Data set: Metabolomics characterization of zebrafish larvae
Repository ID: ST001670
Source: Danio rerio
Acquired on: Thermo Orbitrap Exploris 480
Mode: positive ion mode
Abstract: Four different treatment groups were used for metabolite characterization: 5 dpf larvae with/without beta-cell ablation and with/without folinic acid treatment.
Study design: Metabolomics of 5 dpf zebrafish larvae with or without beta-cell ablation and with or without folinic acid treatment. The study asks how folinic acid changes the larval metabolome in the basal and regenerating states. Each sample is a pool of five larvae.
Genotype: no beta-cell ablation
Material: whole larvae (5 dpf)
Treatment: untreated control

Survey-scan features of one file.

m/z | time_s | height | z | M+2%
477.185 | 332 | 1.1e5 | - | -
89.842 | 332 | 9.7e4 | - | -
196.083 | 332 | 8.7e4 | - | -
815.541 | 332 | 8.2e4 | - | -
756.509 | 332 | 7.6e4 | - | -
98.071 | 333 | 1.2e5 | - | -
78.287 | 333 | 1.1e5 | - | -
498.165 | 333 | 8.7e4 | - | -
92.622 | 333 | 7.8e4 | - | -
115.070 | 333 | 7.3e4 | - | -
82.048 | 336 | 1.3e5 | - | -
188.092 | 337 | 3.6e5 | - | -
78.287 | 337 | 1.2e5 | - | -
180.052 | 337 | 8.9e4 | - | -
817.594 | 337 | 8.0e4 | - | -
182.067 | 337 | 7.7e4 | - | -
249.128 | 337 | 7.4e4 | - | -
86.840 | 338 | 8.1e5 | - | -
268.104 | 338 | 4.9e5 | - | -
276.050 | 338 | 4.5e5 | - | -
283.123 | 338 | 4.4e5 | - | -
401.143 | 338 | 3.5e5 | - | -
497.162 | 338 | 3.5e5 | - | -
302.207 | 338 | 3.4e5 | - | -
78.176 | 338 | 3.3e5 | - | -
86.727 | 338 | 3.1e5 | - | -
768.553 | 338 | 2.4e5 | - | -
806.490 | 338 | 2.3e5 | - | -
74.096 | 338 | 2.2e5 | - | -
716.522 | 338 | 2.1e5 | - | -
257.114 | 338 | 1.5e5 | - | -
92.510 | 338 | 1.5e5 | - | -
508.366 | 338 | 1.4e5 | - | -
288.142 | 338 | 1.4e5 | - | -
676.500 | 338 | 1.1e5 | - | -
84.062 | 338 | 1.0e5 | - | -
195.141 | 338 | 9.9e4 | - | -
251.157 | 338 | 8.8e4 | - | -
806.443 | 338 | 8.7e4 | - | -
867.625 | 338 | 8.0e4 | - | -
